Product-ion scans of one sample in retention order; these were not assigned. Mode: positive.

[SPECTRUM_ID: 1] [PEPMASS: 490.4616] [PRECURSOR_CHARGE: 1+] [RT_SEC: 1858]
# MZ, abundance
417.4540, 142
378.1151, 42
361.3330, 1000
207.1310, 78
151.0570, 49
100.0541, 51
99.1060, 145
95.0270, 298
56.9811, 102

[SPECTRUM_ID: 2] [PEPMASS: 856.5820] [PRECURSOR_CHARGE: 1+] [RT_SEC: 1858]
# MZ, abundance
797.5881, 211
673.6060, 605
185.0971, 42
184.0690, 1000
146.8680, 90
125.0090, 40
86.0350, 111

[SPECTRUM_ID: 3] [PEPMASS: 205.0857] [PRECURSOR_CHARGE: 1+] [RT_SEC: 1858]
# MZ, abundance
189.0011, 342
188.0460, 934
177.9351, 633
165.0561, 634
164.0700, 333
159.9420, 309
149.9211, 1000
148.9841, 823
146.1111, 331
132.9871, 365
124.9700, 761
122.0310, 340
119.1110, 664
118.0541, 369
114.8960, 327
93.0871, 338
68.9090, 330
54.9130, 597

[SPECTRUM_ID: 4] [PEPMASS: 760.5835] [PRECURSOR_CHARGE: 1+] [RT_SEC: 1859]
# MZ, abundance
186.0430, 101
185.0441, 228
184.0580, 1000

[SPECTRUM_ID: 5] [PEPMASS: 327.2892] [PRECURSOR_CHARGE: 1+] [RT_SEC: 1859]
# MZ, abundance
309.1200, 74
250.9810, 159
233.0211, 419
229.1210, 129
175.0030, 139
152.9600, 251
152.0570, 66
113.0510, 59
109.0730, 138
98.9751, 1000
97.0130, 85
95.0171, 211
85.0851, 135
80.9750, 122
71.0331, 141
69.0570, 72
66.9080, 77
56.9650, 224

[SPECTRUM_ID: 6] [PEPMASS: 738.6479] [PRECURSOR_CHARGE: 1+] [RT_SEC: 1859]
# MZ, abundance
681.6810, 72
617.8690, 99
599.5130, 250
551.4901, 58
535.9810, 42
535.3381, 51
467.3860, 98
313.2321, 41
186.0240, 109
185.1110, 179
184.1280, 1000
109.0730, 47
86.1030, 54

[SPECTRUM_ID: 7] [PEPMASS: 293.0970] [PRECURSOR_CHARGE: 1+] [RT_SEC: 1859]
# MZ, abundance
265.0990, 71
257.2090, 76
233.1440, 60
209.0530, 66
197.0180, 218
193.1210, 102
150.9921, 64
148.9660, 456
123.0050, 951
121.1061, 73
109.0001, 95
101.0711, 1000
95.1060, 95
81.0911, 142
71.0860, 120
68.9970, 89
58.9960, 153
57.0010, 169

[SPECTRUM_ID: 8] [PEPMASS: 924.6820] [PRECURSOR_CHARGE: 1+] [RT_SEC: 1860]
# MZ, abundance
865.7410, 1000
741.6870, 682
719.7141, 103
146.8790, 169
97.0920, 49
86.1100, 131
83.0461, 43

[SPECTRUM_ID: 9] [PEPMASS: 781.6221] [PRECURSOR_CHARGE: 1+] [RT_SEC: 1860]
# MZ, abundance
722.5720, 607
721.4871, 53
598.5170, 1000
597.5220, 128
576.6060, 327
575.4720, 52
185.0260, 127
184.1371, 931
146.9081, 461
86.0780, 211

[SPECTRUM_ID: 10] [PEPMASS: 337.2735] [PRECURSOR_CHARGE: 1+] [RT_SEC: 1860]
# MZ, abundance
319.1710, 267
277.1510, 895
249.1190, 871
221.0540, 629
193.0970, 409
175.0911, 252
161.0901, 266
149.1030, 275
123.1661, 441
111.1421, 311
95.1050, 880
87.1181, 496
81.0290, 654
69.0900, 482
66.9680, 528
59.0210, 291
56.9650, 1000
54.9780, 400

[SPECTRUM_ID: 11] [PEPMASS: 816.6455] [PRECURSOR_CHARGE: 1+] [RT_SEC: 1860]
# MZ, abundance
186.0511, 137
185.0430, 260
184.1581, 1000
86.1021, 52

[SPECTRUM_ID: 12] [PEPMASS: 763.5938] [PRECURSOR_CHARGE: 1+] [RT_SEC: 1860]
# MZ, abundance
186.0810, 194
185.0831, 322
184.0331, 1000
86.1171, 43

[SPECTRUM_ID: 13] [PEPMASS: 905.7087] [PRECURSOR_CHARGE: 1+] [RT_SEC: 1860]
# MZ, abundance
186.0440, 145
185.0280, 268
184.0650, 1000
86.0161, 82

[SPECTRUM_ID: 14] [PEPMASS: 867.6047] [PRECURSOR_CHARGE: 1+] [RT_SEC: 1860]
# MZ, abundance
811.5861, 722
782.5891, 91
755.5660, 1000
700.0590, 40
699.4980, 807
643.4150, 346
599.5950, 52
184.0410, 173

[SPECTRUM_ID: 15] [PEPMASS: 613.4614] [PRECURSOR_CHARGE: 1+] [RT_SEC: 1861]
# MZ, abundance
578.5831, 1000
557.4080, 263
501.3920, 313
500.2990, 51
445.2480, 265
356.1021, 48
340.2920, 575
339.3040, 453
314.3011, 664
313.3020, 598
265.2810, 162
264.1870, 269
109.1481, 67
97.0290, 55
95.0850, 54
83.0360, 48

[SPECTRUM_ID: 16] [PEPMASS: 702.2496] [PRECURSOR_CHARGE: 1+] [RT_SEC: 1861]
# MZ, abundance
355.2430, 85
339.3110, 74
299.9200, 75
299.1890, 101
297.1551, 100
240.9820, 120
239.9980, 57
239.0890, 83
227.0000, 171
226.0190, 99
225.0351, 92
222.9740, 125
222.1100, 55
221.0780, 138
185.0840, 115
184.0500, 1000
168.0461, 58
148.9190, 89

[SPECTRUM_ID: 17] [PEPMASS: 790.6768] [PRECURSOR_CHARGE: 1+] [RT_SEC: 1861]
# MZ, abundance
186.0641, 125
185.0520, 264
184.0441, 1000
86.1221, 43

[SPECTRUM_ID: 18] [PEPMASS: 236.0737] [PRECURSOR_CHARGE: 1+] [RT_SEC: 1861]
# MZ, abundance
219.0470, 1000
180.0950, 330
179.1081, 128
171.0670, 44
140.9520, 412
133.1610, 64
105.0300, 113
104.0480, 150
102.1210, 47
94.9770, 408
76.8941, 87
57.9780, 88
56.9781, 303
55.9470, 119

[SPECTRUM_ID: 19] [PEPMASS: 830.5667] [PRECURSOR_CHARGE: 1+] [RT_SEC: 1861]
# MZ, abundance
771.5551, 217
647.5420, 533
625.5060, 65
570.5610, 52
186.0491, 52
185.0641, 109
184.1040, 1000
146.9691, 109
86.0660, 119

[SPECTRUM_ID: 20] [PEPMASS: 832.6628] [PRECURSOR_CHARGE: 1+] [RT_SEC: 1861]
# MZ, abundance
773.6220, 359
649.5780, 1000
627.6141, 95
341.2520, 41
184.0901, 738
147.0300, 160
86.0451, 122

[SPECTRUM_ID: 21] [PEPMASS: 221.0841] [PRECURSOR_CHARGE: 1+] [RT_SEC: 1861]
# MZ, abundance
177.0940, 81
162.9900, 42
148.9261, 1000
121.0841, 60
93.0551, 87
91.0960, 158
81.0310, 42
74.9221, 48
73.0390, 166
56.9360, 50

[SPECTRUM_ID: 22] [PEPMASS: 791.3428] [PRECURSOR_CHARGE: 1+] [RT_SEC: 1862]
# MZ, abundance
630.5891, 49
614.6741, 73
612.7160, 109
315.3280, 85
282.2900, 80
264.2610, 1000
252.2861, 90
184.0811, 694

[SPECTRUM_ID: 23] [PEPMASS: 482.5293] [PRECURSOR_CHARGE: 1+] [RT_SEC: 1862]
# MZ, abundance
422.3741, 109
398.7100, 1000
370.8050, 975
357.1270, 108
356.6880, 143
354.7191, 172
283.3070, 163
184.1030, 854
177.1540, 142
142.0311, 115
133.0680, 296
125.0131, 147
111.1190, 303
104.1240, 644
88.9860, 316
83.0290, 176
71.0060, 223
56.9540, 287

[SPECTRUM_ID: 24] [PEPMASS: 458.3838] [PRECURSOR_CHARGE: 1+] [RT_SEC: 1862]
# MZ, abundance
441.2621, 79
440.3381, 103
345.3430, 68
308.3391, 432
208.9820, 79
203.1280, 354
199.0591, 261
185.0890, 168
181.0390, 304
153.0040, 131
139.0890, 156
127.1490, 1000
123.1420, 73
121.1191, 80
109.0250, 248
102.1010, 102
88.1050, 171
56.8990, 67

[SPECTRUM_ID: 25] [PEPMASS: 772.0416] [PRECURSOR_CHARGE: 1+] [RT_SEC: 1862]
# MZ, abundance
630.5560, 65
612.6700, 186
574.9310, 78
533.8901, 83
506.8620, 82
489.9510, 68
369.1811, 76
299.1220, 103
298.7560, 114
294.9440, 121
294.1701, 56
264.2711, 79
238.9720, 261
225.0070, 175
221.1230, 257
184.0260, 1000
167.0311, 73
148.9980, 115

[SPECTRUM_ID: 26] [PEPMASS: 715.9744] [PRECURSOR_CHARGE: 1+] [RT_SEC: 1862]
# MZ, abundance
606.9951, 388
579.8851, 676
564.9100, 191
543.8730, 230
522.9020, 238
515.9470, 546
511.9570, 1000
484.7111, 271
469.8410, 566
469.0110, 188
427.9771, 234
427.6701, 277
399.7020, 217
385.8951, 338
385.4690, 306
384.7880, 346
357.7910, 250
356.6541, 216

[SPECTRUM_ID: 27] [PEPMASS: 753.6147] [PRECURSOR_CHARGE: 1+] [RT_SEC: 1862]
# MZ, abundance
570.6021, 60
186.0150, 103
185.0030, 286
184.1111, 1000

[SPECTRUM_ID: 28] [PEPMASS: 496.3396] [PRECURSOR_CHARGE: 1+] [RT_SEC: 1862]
# MZ, abundance
496.3350, 544
478.3200, 150
440.2300, 229
384.1820, 130
383.1421, 52
184.0421, 1000
104.0441, 661
86.0830, 60

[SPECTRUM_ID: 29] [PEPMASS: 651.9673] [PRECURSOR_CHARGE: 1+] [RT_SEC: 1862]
# MZ, abundance
634.1931, 131
633.7080, 261
584.2210, 93
583.9150, 149
551.9950, 1000
524.9030, 343
509.9030, 651
483.2081, 116
482.7090, 113
468.0330, 359
467.7000, 271
440.8880, 221
426.0431, 178
399.8761, 80
399.4530, 79
398.8810, 150
383.8470, 262
355.6970, 105

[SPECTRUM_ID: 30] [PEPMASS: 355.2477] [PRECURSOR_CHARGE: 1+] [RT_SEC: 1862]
# MZ, abundance
285.0190, 1000
277.1640, 76
268.9011, 162
267.0721, 147
249.1790, 260
221.1880, 50
165.1230, 60
153.0361, 44
151.0540, 61
148.9861, 49
133.0160, 61
123.0580, 76
109.0581, 45
95.0751, 55
90.9400, 695
73.0441, 691
71.0551, 77
57.0181, 251

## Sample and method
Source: Homo sapiens
MS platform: Orbitrap Eclipse
Material: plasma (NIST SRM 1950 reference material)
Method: MS/MS in quadrupole linear ion trap
Data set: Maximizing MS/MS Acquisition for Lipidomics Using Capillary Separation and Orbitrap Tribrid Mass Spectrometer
